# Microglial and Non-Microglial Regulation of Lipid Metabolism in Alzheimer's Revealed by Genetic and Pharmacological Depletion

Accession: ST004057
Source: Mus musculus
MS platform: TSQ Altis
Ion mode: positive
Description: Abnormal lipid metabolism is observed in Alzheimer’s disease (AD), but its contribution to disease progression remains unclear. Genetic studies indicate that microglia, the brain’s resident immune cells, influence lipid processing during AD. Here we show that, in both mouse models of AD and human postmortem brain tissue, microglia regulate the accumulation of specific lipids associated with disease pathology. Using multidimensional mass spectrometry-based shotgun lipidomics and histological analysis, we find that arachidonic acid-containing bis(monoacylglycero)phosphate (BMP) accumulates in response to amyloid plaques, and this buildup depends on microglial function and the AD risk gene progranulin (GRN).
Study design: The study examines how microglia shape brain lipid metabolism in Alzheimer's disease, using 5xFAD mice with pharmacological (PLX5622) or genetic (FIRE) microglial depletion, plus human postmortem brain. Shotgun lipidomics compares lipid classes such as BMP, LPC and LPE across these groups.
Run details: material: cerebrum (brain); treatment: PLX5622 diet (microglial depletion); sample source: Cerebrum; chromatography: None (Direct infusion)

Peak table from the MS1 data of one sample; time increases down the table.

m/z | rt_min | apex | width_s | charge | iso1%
680.4 | 0.28 | 1.8e6 | 7 | 1 | 13
647.6 | 0.28 | 3.7e5 | 5 | - | -
775.9 | 0.49 | 2.1e3 | 3 | - | -
701.5 | 0.80 | 6.1e6 | 20 | 1 | 47
705.5 | 0.80 | 5.9e6 | 20 | 1 | 47
749.5 | 0.80 | 5.1e6 | 19 | 1 | 62
745.6 | 0.80 | 5.0e6 | 19 | 1 | 56
721.5 | 0.80 | 4.3e6 | 20 | - | -
715.5 | 0.80 | 2.6e6 | 20 | 1 | 53
809.6 | 0.80 | 2.2e6 | 21 | - | -
717.5 | 0.80 | 2.1e6 | 19 | 1 | 46
837.6 | 0.80 | 1.8e6 | 20 | - | -
748.6 | 0.80 | 1.6e6 | 21 | - | -
744.6 | 0.80 | 1.4e6 | 21 | - | -
687.4 | 0.80 | 1.3e6 | 21 | - | -
645.6 | 0.80 | 1.2e6 | 20 | - | -
845.6 | 0.80 | 1.1e6 | 20 | - | -
847.6 | 0.80 | 1.1e6 | 22 | - | -
970.3 | 0.80 | 9.8e5 | 21 | 1 | 58
877.7 | 0.80 | 9.6e5 | 21 | - | -
881.6 | 0.80 | 9.3e5 | 22 | - | -
857.6 | 0.80 | 7.9e5 | 21 | - | -
859.6 | 0.80 | 7.1e5 | 21 | - | -
895.4 | 0.80 | 6.5e5 | 22 | - | -
901.6 | 0.80 | 6.4e5 | 21 | - | -
921.6 | 0.80 | 6.3e5 | 20 | 1 | 70
925.7 | 0.80 | 5.7e5 | 21 | 1 | 61
875.6 | 0.80 | 5.7e5 | 19 | - | -
891.6 | 0.80 | 5.4e5 | 24 | 1 | 90
961.5 | 0.80 | 5.2e5 | 20 | 1 | 66
827.5 | 0.80 | 5.1e5 | 34 | - | -
918.6 | 0.80 | 4.4e5 | 22 | - | -
974.6 | 0.80 | 4.1e5 | 30 | 1 | 91
989.7 | 0.80 | 4.0e5 | 32 | - | -
945.6 | 0.80 | 3.9e5 | 38 | - | -
979.8 | 0.80 | 3.8e5 | 22 | - | -
916.8 | 0.80 | 3.4e5 | 30 | 1 | 86
613.5 | 0.82 | 8.1e6 | 21 | 1 | 42
617.4 | 0.82 | 7.4e6 | 20 | 1 | 40
633.4 | 0.82 | 5.8e6 | 20 | 1 | 42
